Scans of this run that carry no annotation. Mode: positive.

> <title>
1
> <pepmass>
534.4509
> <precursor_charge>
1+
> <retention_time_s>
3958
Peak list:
mz = 385.2399 rel = 36
mz = 435.5148 rel = 40
mz = 447.5261 rel = 135
mz = 449.3939 rel = 57
mz = 461.5340 rel = 57
mz = 462.4606 rel = 33
mz = 472.5157 rel = 38
mz = 473.5417 rel = 38
mz = 474.5192 rel = 81
mz = 475.4218 rel = 61
mz = 476.3841 rel = 109
mz = 484.7942 rel = 107
mz = 489.3517 rel = 72
mz = 492.6967 rel = 51
mz = 493.4753 rel = 48
mz = 498.6734 rel = 291
mz = 499.5862 rel = 34
mz = 515.9768 rel = 102
mz = 516.6189 rel = 1000
mz = 517.5477 rel = 638
mz = 525.5530 rel = 74
mz = 526.8487 rel = 45

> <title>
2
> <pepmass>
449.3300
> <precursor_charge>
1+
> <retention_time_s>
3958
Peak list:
mz = 106.9553 rel = 497
mz = 123.0942 rel = 429
mz = 149.0233 rel = 995
mz = 150.0265 rel = 1000
mz = 343.6898 rel = 504
mz = 415.2687 rel = 391
mz = 443.2474 rel = 432

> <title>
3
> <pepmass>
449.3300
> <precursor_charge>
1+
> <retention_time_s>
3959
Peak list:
mz = 109.0993 rel = 76
mz = 135.1803 rel = 53
mz = 141.1561 rel = 788
mz = 142.1509 rel = 464
mz = 143.1435 rel = 162
mz = 149.1843 rel = 86
mz = 151.1966 rel = 82
mz = 277.3440 rel = 58
mz = 289.2054 rel = 394
mz = 290.2230 rel = 1000
mz = 291.2092 rel = 976
mz = 295.3322 rel = 68
mz = 307.3823 rel = 61
mz = 336.4175 rel = 63
mz = 349.7101 rel = 109
mz = 361.3445 rel = 118
mz = 389.2969 rel = 126
mz = 391.4072 rel = 200
mz = 403.4149 rel = 67
mz = 431.4821 rel = 723
mz = 432.3127 rel = 465
mz = 433.3540 rel = 107

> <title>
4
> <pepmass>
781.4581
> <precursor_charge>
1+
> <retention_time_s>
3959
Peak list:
mz = 340.0160 rel = 156
mz = 389.4702 rel = 459
mz = 407.4468 rel = 1000
mz = 656.8684 rel = 42
mz = 657.7938 rel = 44
mz = 721.6268 rel = 79
mz = 722.6931 rel = 40
mz = 723.7627 rel = 40
mz = 746.7549 rel = 50
mz = 762.9375 rel = 97
mz = 763.8390 rel = 222
mz = 764.5410 rel = 322

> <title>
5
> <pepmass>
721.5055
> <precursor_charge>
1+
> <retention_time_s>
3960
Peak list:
mz = 95.0854 rel = 56
mz = 123.1158 rel = 35
mz = 184.0731 rel = 1000
mz = 185.0771 rel = 84
mz = 308.2955 rel = 43
mz = 347.2908 rel = 30
mz = 397.2746 rel = 462
mz = 453.2171 rel = 33
mz = 454.2257 rel = 53
mz = 580.3533 rel = 31
mz = 594.3826 rel = 91
mz = 663.5518 rel = 51

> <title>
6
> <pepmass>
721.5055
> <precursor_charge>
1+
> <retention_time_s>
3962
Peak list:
mz = 184.0901 rel = 283
mz = 397.3128 rel = 957
mz = 411.2691 rel = 50
mz = 483.5457 rel = 54
mz = 533.5656 rel = 52
mz = 580.1743 rel = 110
mz = 594.5956 rel = 130
mz = 595.5750 rel = 71
mz = 606.5767 rel = 136
mz = 623.5588 rel = 104
mz = 634.7248 rel = 74
mz = 647.4135 rel = 80
mz = 653.4653 rel = 61
mz = 658.5773 rel = 51
mz = 661.6444 rel = 336
mz = 663.5110 rel = 295
mz = 686.0317 rel = 98
mz = 687.0009 rel = 50
mz = 691.2290 rel = 50
mz = 702.7700 rel = 600
mz = 703.7010 rel = 1000
mz = 704.5999 rel = 263

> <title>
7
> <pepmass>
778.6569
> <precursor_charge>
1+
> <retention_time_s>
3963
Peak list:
mz = 95.0849 rel = 32
mz = 97.1016 rel = 43
mz = 109.1006 rel = 51
mz = 146.9819 rel = 153
mz = 184.0734 rel = 107
mz = 237.0438 rel = 50
mz = 239.0573 rel = 54
mz = 311.2960 rel = 31
mz = 387.2973 rel = 44
mz = 389.3049 rel = 72
mz = 479.3730 rel = 37
mz = 654.6152 rel = 1000

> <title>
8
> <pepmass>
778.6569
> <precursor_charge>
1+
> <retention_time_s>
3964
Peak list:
mz = 654.7262 rel = 245
mz = 655.6921 rel = 36
mz = 731.7908 rel = 49
mz = 742.8551 rel = 79
mz = 743.7677 rel = 1000
mz = 760.7885 rel = 255
mz = 761.7191 rel = 259

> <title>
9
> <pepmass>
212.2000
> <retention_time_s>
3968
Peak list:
mz = 100.0819 rel = 48
mz = 123.1580 rel = 74
mz = 124.1385 rel = 30
mz = 141.0755 rel = 114
mz = 152.1350 rel = 1000
mz = 153.1841 rel = 139
mz = 154.2009 rel = 102
mz = 155.1950 rel = 70
mz = 166.1730 rel = 47
mz = 167.2101 rel = 71
mz = 170.2080 rel = 143
mz = 178.9476 rel = 63
mz = 194.1091 rel = 486
mz = 195.1314 rel = 203

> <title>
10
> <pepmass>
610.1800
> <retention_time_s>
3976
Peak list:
mz = 221.1832 rel = 41
mz = 267.1819 rel = 47
mz = 268.2747 rel = 41
mz = 281.0820 rel = 59
mz = 283.2873 rel = 61
mz = 355.1378 rel = 1000
mz = 371.1370 rel = 71
mz = 577.1965 rel = 45
mz = 591.6685 rel = 131
mz = 592.7872 rel = 208
mz = 593.6774 rel = 312

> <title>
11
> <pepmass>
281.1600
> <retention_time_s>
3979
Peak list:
mz = 149.0137 rel = 93
mz = 150.0126 rel = 89
mz = 151.0163 rel = 96
mz = 205.1270 rel = 234
mz = 206.1540 rel = 373
mz = 207.1346 rel = 1000
mz = 207.9646 rel = 37
mz = 221.2469 rel = 64
mz = 235.2941 rel = 38
mz = 263.2639 rel = 407
mz = 264.2829 rel = 78

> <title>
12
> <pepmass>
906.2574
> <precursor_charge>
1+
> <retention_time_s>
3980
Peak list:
mz = 149.0449 rel = 682
mz = 221.0840 rel = 719
mz = 222.0846 rel = 185
mz = 225.0428 rel = 571
mz = 239.0946 rel = 385
mz = 281.0513 rel = 425
mz = 282.0513 rel = 162
mz = 285.0095 rel = 369
mz = 286.0097 rel = 141
mz = 299.0620 rel = 518
mz = 300.0616 rel = 259
mz = 341.0182 rel = 500
mz = 342.0183 rel = 296
mz = 355.0700 rel = 1000
mz = 356.0706 rel = 709
mz = 359.0285 rel = 838
mz = 360.0288 rel = 490
mz = 400.9847 rel = 131
mz = 415.0367 rel = 196
mz = 416.0378 rel = 134
mz = 429.0875 rel = 308
mz = 430.0886 rel = 269

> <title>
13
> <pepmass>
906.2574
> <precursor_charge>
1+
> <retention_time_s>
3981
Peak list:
mz = 147.0658 rel = 30
mz = 149.0448 rel = 489
mz = 167.0553 rel = 120
mz = 207.0320 rel = 31
mz = 221.0841 rel = 651
mz = 225.0427 rel = 429
mz = 239.0946 rel = 313
mz = 266.9984 rel = 44
mz = 281.0511 rel = 336
mz = 285.0096 rel = 327
mz = 295.1031 rel = 48
mz = 299.0617 rel = 457
mz = 341.0179 rel = 512
mz = 344.9764 rel = 88
mz = 355.0698 rel = 1000
mz = 359.0282 rel = 802
mz = 400.9846 rel = 136
mz = 415.0368 rel = 180
mz = 418.9950 rel = 88
mz = 429.0882 rel = 328
mz = 475.0034 rel = 50

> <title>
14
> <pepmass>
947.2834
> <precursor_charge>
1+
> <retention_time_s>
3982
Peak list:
mz = 607.7211 rel = 79
mz = 741.6327 rel = 76
mz = 814.7961 rel = 69
mz = 816.8275 rel = 95
mz = 833.5098 rel = 71
mz = 861.8809 rel = 83
mz = 862.8755 rel = 181
mz = 871.1228 rel = 75
mz = 884.8983 rel = 97
mz = 886.6005 rel = 264
mz = 887.7437 rel = 468
mz = 888.8877 rel = 162
mz = 889.9325 rel = 81
mz = 893.1544 rel = 77
mz = 900.9664 rel = 76
mz = 901.7892 rel = 125
mz = 903.2866 rel = 116
mz = 911.1615 rel = 239
mz = 912.0004 rel = 294
mz = 929.0083 rel = 1000
mz = 930.0583 rel = 953
mz = 930.9690 rel = 75

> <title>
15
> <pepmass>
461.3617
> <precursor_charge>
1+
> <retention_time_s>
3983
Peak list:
mz = 95.0857 rel = 63
mz = 109.1012 rel = 40
mz = 123.0425 rel = 30
mz = 149.0233 rel = 1000
mz = 181.0837 rel = 30

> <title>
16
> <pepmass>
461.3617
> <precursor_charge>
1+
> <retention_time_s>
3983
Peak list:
mz = 85.1096 rel = 265
mz = 99.0976 rel = 339
mz = 141.0968 rel = 601
mz = 149.0155 rel = 101
mz = 155.0993 rel = 471
mz = 289.1133 rel = 1000
mz = 303.1280 rel = 691
mz = 307.2139 rel = 301
mz = 321.2861 rel = 223
mz = 401.3749 rel = 69
mz = 403.3020 rel = 77
mz = 405.3841 rel = 61
mz = 425.4575 rel = 47
mz = 443.4235 rel = 326
mz = 444.4699 rel = 49

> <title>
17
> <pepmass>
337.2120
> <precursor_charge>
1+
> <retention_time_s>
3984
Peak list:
mz = 177.2133 rel = 34
mz = 179.2168 rel = 83
mz = 183.1631 rel = 42
mz = 193.2074 rel = 50
mz = 217.2193 rel = 51
mz = 237.2692 rel = 167
mz = 249.0454 rel = 87
mz = 266.0439 rel = 61
mz = 271.2792 rel = 43
mz = 275.3286 rel = 51
mz = 277.2520 rel = 361
mz = 278.1570 rel = 35
mz = 279.2026 rel = 136
mz = 280.3250 rel = 31
mz = 291.1824 rel = 33
mz = 293.1709 rel = 65
mz = 295.1641 rel = 241
mz = 296.2009 rel = 39
mz = 301.2239 rel = 71
mz = 309.2532 rel = 47
mz = 319.2996 rel = 1000
mz = 320.2993 rel = 236

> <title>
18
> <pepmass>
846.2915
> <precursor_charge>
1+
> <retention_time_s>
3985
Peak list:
mz = 147.0654 rel = 52
mz = 149.0448 rel = 490
mz = 167.0553 rel = 97
mz = 184.0731 rel = 169
mz = 207.0327 rel = 56
mz = 209.0116 rel = 61
mz = 221.0840 rel = 1000
mz = 225.0425 rel = 692
mz = 239.0947 rel = 490
mz = 281.0511 rel = 317
mz = 285.0097 rel = 40
mz = 295.1029 rel = 303
mz = 299.0617 rel = 344
mz = 313.1133 rel = 38
mz = 355.0695 rel = 114
mz = 369.1202 rel = 89

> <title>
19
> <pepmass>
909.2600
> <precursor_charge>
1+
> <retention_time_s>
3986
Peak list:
mz = 149.0447 rel = 1000
mz = 221.0838 rel = 917
mz = 222.0842 rel = 380
mz = 223.0807 rel = 263
mz = 225.0429 rel = 719
mz = 226.0422 rel = 286
mz = 239.0949 rel = 435
mz = 281.0517 rel = 400
mz = 285.0098 rel = 355
mz = 286.0092 rel = 289
mz = 299.0617 rel = 609
mz = 300.0613 rel = 297
mz = 341.0176 rel = 513
mz = 342.0178 rel = 409
mz = 343.0172 rel = 361
mz = 355.0701 rel = 873
mz = 356.0703 rel = 882
mz = 357.0677 rel = 657
mz = 358.0684 rel = 383
mz = 359.0281 rel = 746
mz = 360.0290 rel = 676
mz = 361.0260 rel = 555

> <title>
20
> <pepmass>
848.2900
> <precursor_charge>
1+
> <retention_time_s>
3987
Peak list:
mz = 149.0447 rel = 581
mz = 167.0551 rel = 122
mz = 221.0839 rel = 1000
mz = 222.0841 rel = 282
mz = 223.0802 rel = 217
mz = 225.0423 rel = 808
mz = 226.0428 rel = 227
mz = 227.0378 rel = 149
mz = 239.0944 rel = 505
mz = 240.0952 rel = 125
mz = 241.0913 rel = 90
mz = 281.0511 rel = 296
mz = 282.0523 rel = 87
mz = 283.0486 rel = 89
mz = 295.1026 rel = 224
mz = 296.1029 rel = 78
mz = 297.1001 rel = 94
mz = 299.0615 rel = 377
mz = 300.0612 rel = 113
mz = 301.0572 rel = 111
mz = 355.0677 rel = 64
mz = 357.0657 rel = 73

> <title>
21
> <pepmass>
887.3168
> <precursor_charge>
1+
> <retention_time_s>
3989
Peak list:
mz = 631.6841 rel = 107
mz = 715.8285 rel = 62
mz = 744.0254 rel = 65
mz = 770.0166 rel = 59
mz = 771.8879 rel = 60
mz = 783.8563 rel = 70
mz = 799.3674 rel = 112
mz = 800.7251 rel = 62
mz = 802.7581 rel = 102
mz = 813.9420 rel = 70
mz = 824.9885 rel = 81
mz = 826.9001 rel = 300
mz = 827.7617 rel = 342
mz = 828.8942 rel = 160
mz = 829.9138 rel = 77
mz = 842.0811 rel = 67
mz = 843.9587 rel = 71
mz = 851.1006 rel = 65
mz = 851.9927 rel = 140
mz = 868.9960 rel = 1000
mz = 869.8621 rel = 833
mz = 870.8268 rel = 187

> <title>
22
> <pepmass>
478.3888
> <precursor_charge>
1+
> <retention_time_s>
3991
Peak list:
mz = 91.9281 rel = 236
mz = 95.0850 rel = 383
mz = 102.1145 rel = 274
mz = 123.0784 rel = 347
mz = 136.0883 rel = 371
mz = 167.9933 rel = 1000
mz = 244.0183 rel = 280
mz = 251.7762 rel = 246
mz = 291.7308 rel = 259
mz = 316.7463 rel = 297
mz = 372.9158 rel = 281

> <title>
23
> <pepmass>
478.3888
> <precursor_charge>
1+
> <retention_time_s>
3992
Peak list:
mz = 307.2678 rel = 52
mz = 338.3775 rel = 47
mz = 372.4185 rel = 55
mz = 378.4639 rel = 47
mz = 391.3949 rel = 154
mz = 392.9746 rel = 49
mz = 416.3633 rel = 54
mz = 418.4958 rel = 173
mz = 419.2883 rel = 88
mz = 420.4429 rel = 213
mz = 421.4238 rel = 110
mz = 433.3026 rel = 482
mz = 434.3355 rel = 103
mz = 435.3073 rel = 58
mz = 436.4150 rel = 61
mz = 437.4236 rel = 115
mz = 442.3839 rel = 64
mz = 443.3945 rel = 159
mz = 460.4069 rel = 1000
mz = 461.4517 rel = 910
mz = 462.3461 rel = 58
mz = 470.2144 rel = 97

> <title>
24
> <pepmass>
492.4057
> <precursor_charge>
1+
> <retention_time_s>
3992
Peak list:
mz = 175.1120 rel = 697
mz = 270.2428 rel = 1000

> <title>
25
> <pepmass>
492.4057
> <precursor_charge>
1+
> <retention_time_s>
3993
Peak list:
mz = 432.4519 rel = 34
mz = 447.4152 rel = 1000
mz = 474.4980 rel = 127
mz = 475.4038 rel = 143

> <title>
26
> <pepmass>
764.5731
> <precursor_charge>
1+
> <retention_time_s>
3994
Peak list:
mz = 184.1601 rel = 127
mz = 491.5463 rel = 94
mz = 575.7064 rel = 84
mz = 578.6144 rel = 76
mz = 579.6980 rel = 71
mz = 623.7278 rel = 452
mz = 644.7965 rel = 70
mz = 646.4944 rel = 125
mz = 663.7959 rel = 88
mz = 666.7428 rel = 87
mz = 677.7079 rel = 107
mz = 679.6664 rel = 77
mz = 701.8333 rel = 66
mz = 704.5773 rel = 238
mz = 705.5034 rel = 128
mz = 706.7328 rel = 172
mz = 729.6448 rel = 125
mz = 734.5245 rel = 111
mz = 745.8782 rel = 176
mz = 746.7623 rel = 1000
mz = 747.6637 rel = 639
mz = 748.6639 rel = 253

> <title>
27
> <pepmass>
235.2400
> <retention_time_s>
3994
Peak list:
mz = 118.1228 rel = 1000
mz = 132.1384 rel = 54

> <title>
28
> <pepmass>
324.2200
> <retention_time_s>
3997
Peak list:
mz = 97.0185 rel = 34
mz = 123.1206 rel = 33
mz = 204.1756 rel = 31
mz = 208.1879 rel = 46
mz = 210.2383 rel = 65
mz = 212.1482 rel = 38
mz = 222.2190 rel = 37
mz = 227.2353 rel = 45
mz = 242.1379 rel = 32
mz = 250.2438 rel = 40
mz = 261.1546 rel = 63
mz = 263.2675 rel = 66
mz = 264.2462 rel = 183
mz = 265.2502 rel = 150
mz = 266.1554 rel = 83
mz = 267.1542 rel = 89
mz = 279.2487 rel = 1000
mz = 282.3113 rel = 250
mz = 289.3609 rel = 63
mz = 305.3263 rel = 32
mz = 306.2446 rel = 838
mz = 307.2501 rel = 368

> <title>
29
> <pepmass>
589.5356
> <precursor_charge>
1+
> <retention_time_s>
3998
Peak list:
mz = 523.6496 rel = 128
mz = 529.5095 rel = 56
mz = 531.5245 rel = 74
mz = 539.6847 rel = 166
mz = 553.6666 rel = 201
mz = 554.6944 rel = 35
mz = 561.6547 rel = 35
mz = 571.6910 rel = 1000
mz = 572.6169 rel = 127

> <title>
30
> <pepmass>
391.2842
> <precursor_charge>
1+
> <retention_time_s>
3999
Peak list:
mz = 71.1039 rel = 170
mz = 113.0951 rel = 384
mz = 149.0120 rel = 1000
mz = 167.0193 rel = 172
mz = 261.1269 rel = 245
mz = 279.1553 rel = 967

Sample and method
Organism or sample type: Mus musculus; MERS coronavirus
MS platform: LTQ Orbitrap Velos
Method: lipidomics LC-MS/MS positive mode, LTQ Orbitrap Velos, HSS T3
Strain: C57BL/6J-hDPP4
Dose: 5x10^4 pfu
Material: lung
Treatment: icMERS-CoV MA1 infection, 5x10^4 pfu
Time: day 7
Dataset: Mouse lung lipidome response to an icMERS coronavirus MM001
